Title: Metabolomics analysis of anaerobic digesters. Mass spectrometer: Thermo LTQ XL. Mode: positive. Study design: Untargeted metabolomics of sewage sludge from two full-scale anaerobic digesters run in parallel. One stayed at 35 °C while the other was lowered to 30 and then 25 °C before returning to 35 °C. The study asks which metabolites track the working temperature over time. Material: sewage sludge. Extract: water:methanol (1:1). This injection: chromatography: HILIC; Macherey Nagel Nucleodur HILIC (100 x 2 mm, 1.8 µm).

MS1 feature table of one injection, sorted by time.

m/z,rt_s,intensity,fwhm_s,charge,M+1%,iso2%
308.080,628,1.9e4,4,-,-,-
584.150,628,1.6e4,7,-,-,-
450.649,628,1.6e4,18,-,-,-
308.110,628,1.5e4,6,-,-,-
563.147,628,1.2e4,7,-,-,-
568.175,629,1.7e5,5,1,22,-
593.201,629,1.4e5,5,-,-,-
239.112,629,1.3e5,13,1,10,-
140.068,629,1.0e5,7,-,-,-
239.096,629,6.1e4,11,-,-,-
308.103,629,5.6e4,7,-,-,-
239.118,629,4.4e4,11,-,-,-
308.086,629,4.0e4,18,-,-,-
263.092,629,3.8e4,12,-,-,-
261.101,629,2.9e4,10,-,-,-
64.014,629,2.7e4,10,-,-,-
261.099,629,2.1e4,8,-,-,-
64.022,629,1.5e4,7,-,-,-
268.097,630,6.2e4,5,-,-,-
347.032,630,5.2e4,18,-,-,-
308.088,631,4.0e4,22,-,-,-
590.157,631,3.2e4,9,-,-,-
381.047,631,2.6e4,13,-,-,-
222.005,631,2.4e4,11,-,-,-
463.050,631,1.6e4,4,-,-,-
406.074,631,1.2e4,7,-,-,-
261.082,632,8.4e4,11,-,-,-
625.154,632,3.5e4,4,-,-,-
241.110,633,2.9e4,6,-,-,-
298.025,633,1.5e4,7,-,-,-
447.076,634,2.0e5,16,-,-,-
611.082,634,5.1e4,15,-,-,-
308.078,634,1.2e4,10,-,-,-
529.078,634,1.1e5,10,-,-,-
65.012,634,2.5e4,33,-,-,-
134.019,634,2.4e4,22,-,-,-
266.184,634,2.2e4,5,-,-,-
597.173,634,1.5e4,7,-,-,-
658.090,634,1.3e4,5,-,-,-
186.991,635,7.4e4,7,-,-,-
268.990,635,4.5e4,16,-,-,-
82.945,635,3.6e4,24,-,-,-
369.014,635,3.3e4,23,-,-,-
460.118,635,2.7e4,15,-,-,-
501.120,635,2.7e4,6,-,-,-
128.953,635,2.3e4,11,-,-,-
62.981,635,1.8e4,6,-,-,-
449.073,635,1.8e4,10,-,-,-
285.074,635,1.5e4,14,-,-,-
448.080,636,2.9e4,13,-,-,-
693.087,636,2.3e4,16,-,-,-
268.974,636,1.8e4,8,-,-,-
106.971,636,1.3e4,4,-,-,-
60.044,637,2.2e5,14,-,-,-
104.982,637,2.5e4,9,-,-,-
204.967,637,1.8e4,14,-,-,-
194.664,637,1.5e4,38,-,-,-
187.998,638,3.3e5,25,1,18,-
186.987,638,6.2e4,6,-,-,-
187.003,638,5.8e4,15,-,-,-
186.988,638,5.7e4,7,-,-,-
269.011,638,3.2e4,14,-,-,-
186.921,638,3.1e4,24,-,-,-
598.015,638,2.3e4,18,-,-,-
268.983,638,2.0e4,13,-,-,-
761.018,638,2.0e4,14,-,-,-
268.871,638,1.5e4,15,-,-,-
254.983,639,2.1e4,10,-,-,-
271.002,640,5.7e4,18,-,-,-
679.011,640,3.7e4,9,-,-,-
292.959,640,3.5e4,20,-,-,-
121.974,640,1.7e4,8,-,-,-
530.083,640,1.7e4,8,-,-,-
105.242,640,1.1e4,8,-,-,-
515.007,641,3.0e5,17,-,-,-
104.961,641,7.4e4,17,-,-,-
374.963,641,2.6e4,9,-,-,-
165.010,641,2.3e4,22,-,-,-
66.150,641,1.9e4,44,-,-,-
286.970,641,1.8e4,10,-,-,-
82.026,641,7.4e4,34,-,-,-
426.988,641,3.1e4,37,-,-,-
93.808,641,2.0e4,18,-,-,-
59.060,642,2.4e5,5,-,-,-
186.999,642,1.5e5,19,-,-,-
597.010,642,1.0e5,21,-,-,-
269.005,642,8.1e4,18,-,-,-
187.001,642,6.1e4,8,-,-,-
162.951,642,4.9e4,33,-,-,-
679.016,642,3.8e4,29,-,-,-
186.977,642,2.5e4,24,-,-,-
330.060,643,2.5e4,24,-,-,-
105.003,643,2.4e4,7,-,-,-
283.049,643,1.4e4,15,-,-,-
244.954,644,8.8e4,35,-,-,-
434.008,644,5.5e4,24,-,-,-
186.984,644,3.8e4,14,-,-,-
268.978,644,3.3e4,8,-,-,-
164.128,644,1.6e4,7,-,-,-
375.250,644,1.3e4,8,-,-,-
99.360,644,1.3e4,6,-,-,-
516.011,645,4.8e4,14,-,-,-
594.203,645,3.2e4,26,-,-,-
187.007,645,2.8e4,14,-,-,-
508.990,645,1.7e4,10,-,-,-
186.979,645,1.7e4,6,-,-,-
285.975,645,1.7e4,5,-,-,-
269.126,645,1.5e4,14,-,-,-
187.005,646,4.6e4,12,-,-,-
331.077,646,4.4e4,7,-,-,-
269.013,646,2.8e4,15,-,-,-
187.069,646,2.8e4,25,-,-,-
146.018,647,2.8e5,34,1,5,-
366.976,647,7.9e4,32,-,-,-
268.991,647,7.0e4,16,-,-,-
104.976,647,4.3e4,3,-,-,-
246.951,647,3.2e4,10,-,-,-
254.983,647,2.2e4,17,-,-,-
270.002,648,3.0e5,24,-,-,-
186.991,648,1.4e5,13,-,-,-
658.091,648,2.7e4,17,-,-,-
61.310,648,2.0e4,27,-,-,-
187.007,648,2.2e4,10,-,-,-
186.982,648,2.1e4,10,-,-,-
490.962,648,1.6e4,18,-,-,-
128.953,649,3.2e4,40,-,-,-
443.628,649,2.4e4,7,-,-,-
428.054,649,1.7e4,5,-,-,-
328.954,649,1.4e4,10,-,-,-
284.972,650,2.0e5,56,-,-,-
453.082,650,3.1e4,9,-,-,-
492.932,650,2.2e4,14,-,-,-
530.981,650,2.2e4,7,-,-,-
172.979,650,1.3e4,7,-,-,-
64.023,651,2.3e4,16,-,-,-
187.032,651,2.2e4,17,-,-,-
173.787,651,1.5e4,37,-,-,-
142.938,652,2.2e5,15,-,-,-
328.927,652,7.2e4,16,-,-,-
226.988,652,4.5e4,30,-,-,-
463.628,652,4.3e4,5,-,-,-
410.929,652,3.5e4,11,-,-,-
508.991,652,1.4e4,15,-,-,-
104.989,653,7.0e4,10,-,-,-
104.961,653,5.5e4,18,-,-,-
326.957,653,3.4e4,26,-,-,-
448.978,653,3.2e4,32,-,-,-
325.069,653,2.6e4,6,-,-,-
286.970,653,1.9e4,22,-,-,-
428.045,653,1.7e4,11,-,-,-
262.897,653,1.7e4,3,-,-,-
158.996,653,1.3e4,6,-,-,-
80.948,654,1.1e5,49,-,-,-
332.074,654,5.8e4,21,-,-,-
576.086,654,5.7e4,24,-,-,-
105.023,654,5.5e4,7,-,-,-
391.103,654,4.1e4,5,-,-,-
392.095,654,4.0e4,13,-,-,-
268.979,654,1.8e4,17,-,-,-
164.920,654,2.0e5,14,-,-,-
246.923,654,1.1e5,15,-,-,-
258.131,654,7.0e4,8,-,-,-
311.095,654,2.5e4,29,-,-,-
413.079,654,2.4e4,15,-,-,-
330.062,654,2.4e4,12,-,-,-
496.079,654,1.8e4,14,-,-,-
492.351,654,1.8e4,10,-,-,-
444.129,654,1.7e4,8,-,-,-
453.633,654,1.6e4,8,-,-,-
104.976,655,5.4e4,10,-,-,-
105.008,655,5.0e4,13,-,-,-
408.960,655,2.3e4,32,-,-,-
62.060,655,2.1e4,17,-,-,-
105.000,656,2.6e4,13,-,-,-
204.967,656,2.2e4,50,-,-,-
565.626,656,1.5e4,6,-,-,-
413.085,657,3.6e4,21,-,-,-
374.963,657,2.1e4,11,-,-,-
287.117,658,1.4e5,12,-,-,-
310.099,658,3.5e4,17,-,-,-
484.123,658,1.9e4,14,-,-,-
140.001,659,2.5e4,5,-,-,-
64.008,659,2.1e4,21,-,-,-
412.583,659,1.9e4,13,-,-,-
284.073,659,1.4e4,6,-,-,-
93.808,659,1.3e4,6,-,-,-
390.099,660,3.3e5,45,-,-,-
494.083,660,1.6e5,33,1,11,-
524.624,660,3.5e4,8,-,-,-
535.085,660,2.8e4,17,-,-,-
428.055,660,2.0e4,17,-,-,-
164.029,660,1.7e4,12,-,-,-
308.253,660,1.3e4,6,-,-,-
308.088,661,5.1e4,23,-,-,-
308.103,661,5.1e4,37,-,-,-
483.624,661,4.2e4,10,-,-,-
414.077,661,2.6e4,32,-,-,-
428.053,661,2.0e4,13,-,-,-
81.988,661,1.9e4,15,-,-,-
268.979,661,1.3e4,9,-,-,-
